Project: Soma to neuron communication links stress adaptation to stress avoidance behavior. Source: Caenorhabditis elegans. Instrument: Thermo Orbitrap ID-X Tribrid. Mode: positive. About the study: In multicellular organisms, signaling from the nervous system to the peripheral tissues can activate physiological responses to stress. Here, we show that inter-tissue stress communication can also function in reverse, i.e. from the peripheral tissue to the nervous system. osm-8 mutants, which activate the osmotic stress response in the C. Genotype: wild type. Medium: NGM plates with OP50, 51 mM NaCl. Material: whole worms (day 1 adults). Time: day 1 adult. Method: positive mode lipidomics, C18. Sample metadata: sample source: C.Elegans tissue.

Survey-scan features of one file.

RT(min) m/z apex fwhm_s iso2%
10.69 1484.0687 5.3e5 9 52
10.71 756.5540 9.8e5 9 -
10.71 790.6065 5.5e5 18 -
10.71 655.5124 4.8e5 8 -
10.71 380.2277 2.3e5 20 -
10.71 666.5093 2.2e5 6 -
10.74 739.5975 3.0e5 8 -
10.74 436.3419 2.8e5 11 -
10.74 736.4885 2.2e5 6 -
10.74 404.2642 1.9e5 20 -
10.76 1490.1153 7.6e5 8 49
10.76 1472.0690 6.2e5 9 42
10.76 1454.0223 2.4e5 14 44
10.76 364.2329 2.2e5 21 -
10.76 390.2486 1.9e5 18 -
10.79 780.5518 2.0e6 18 -
10.79 816.6222 1.5e6 11 15
10.79 664.4909 2.6e5 11 -
10.79 1460.0682 2.6e5 9 39
10.79 762.5047 1.9e5 9 -
10.81 1498.0843 5.9e5 8 -
10.84 856.5820 5.6e5 12 19
10.84 1492.0373 4.7e5 8 47
10.86 720.5538 1.3e6 11 10
10.86 892.6532 5.9e5 12 22
10.86 766.5741 2.4e5 8 -
10.86 758.5325 2.0e5 12 -
10.89 792.5913 1.1e6 11 11
10.89 752.4776 1.9e5 9 -
10.91 774.5040 4.9e5 11 -
10.91 854.6378 2.5e5 18 -
10.91 804.5514 2.5e5 9 -
10.91 840.6225 2.4e5 9 -
10.94 1480.0376 2.7e5 15 47
10.94 1006.7663 2.2e5 8 -
10.96 654.5092 2.1e6 8 13
10.96 830.5662 1.5e6 8 -
10.96 728.5224 1.4e6 12 -
10.96 866.6376 1.3e6 8 17
10.96 808.5455 3.3e5 9 -
10.96 751.6200 3.1e5 8 -
10.96 631.4964 2.3e5 8 -
10.99 586.4383 1.4e6 9 9
10.99 673.5428 2.1e5 6 -
10.99 809.5381 2.0e5 6 -
11.01 756.5535 2.0e6 9 -
11.01 718.5373 4.1e5 17 -
11.04 820.6354 2.0e6 11 5
11.04 820.6250 1.0e6 12 -
11.04 820.6644 5.9e5 8 -
11.04 742.5296 4.2e5 9 -
11.07 832.0760 4.7e5 9 -
11.07 921.7033 2.5e5 12 -
11.07 1241.3640 2.2e5 8 -
11.09 907.6892 3.7e5 12 -
11.09 825.5745 3.4e5 12 -
11.14 878.6373 1.7e6 18 16
11.14 616.4934 2.2e5 8 -
11.17 346.2224 2.3e5 11 -
11.19 818.5666 1.8e6 9 -
11.19 854.6375 1.3e6 9 16
11.19 664.4912 7.2e5 9 -
11.19 796.6331 3.5e5 11 -
11.22 780.5512 1.2e6 11 -
11.22 793.5713 2.7e5 9 -
11.24 816.6221 7.7e5 9 14
11.24 744.5541 6.7e5 12 -
11.24 748.5281 5.5e5 9 -
11.24 1486.0843 5.4e5 9 48
11.24 742.5366 2.7e5 9 -
11.27 819.5869 3.6e5 8 -
11.27 1478.1153 3.4e5 8 50
11.27 758.6142 3.2e5 8 -
11.29 717.5906 1.8e6 11 11
11.29 784.6225 7.5e5 15 -
11.29 784.5229 3.8e5 15 -
11.29 455.4459 2.1e5 9 -
11.32 1442.0221 3.2e5 9 64
11.32 1448.0690 3.0e5 11 -
11.32 1480.0379 2.6e5 8 52
11.34 778.5379 1.6e6 14 -
11.34 785.5400 8.7e5 11 -
11.34 1498.0832 5.1e5 9 -
11.34 871.6892 2.5e5 12 -
11.37 680.5244 2.5e6 12 10
11.37 1474.0839 2.3e6 9 41
11.37 784.5369 1.5e6 11 -
11.37 785.6258 6.4e5 11 -
11.37 746.5244 4.2e5 12 -
11.37 784.6592 3.5e5 12 -
11.37 784.4956 2.1e5 11 -
11.39 1492.1311 1.5e6 11 44
11.39 1436.0685 4.6e5 11 38
11.39 796.0782 3.7e5 12 -
11.39 777.0685 3.1e5 8 -
11.42 455.4095 2.0e5 8 -
11.45 842.6375 1.5e6 17 15
11.45 794.5691 1.5e6 9 -
11.45 768.5512 1.1e6 15 -
11.45 749.6149 2.0e5 12 -
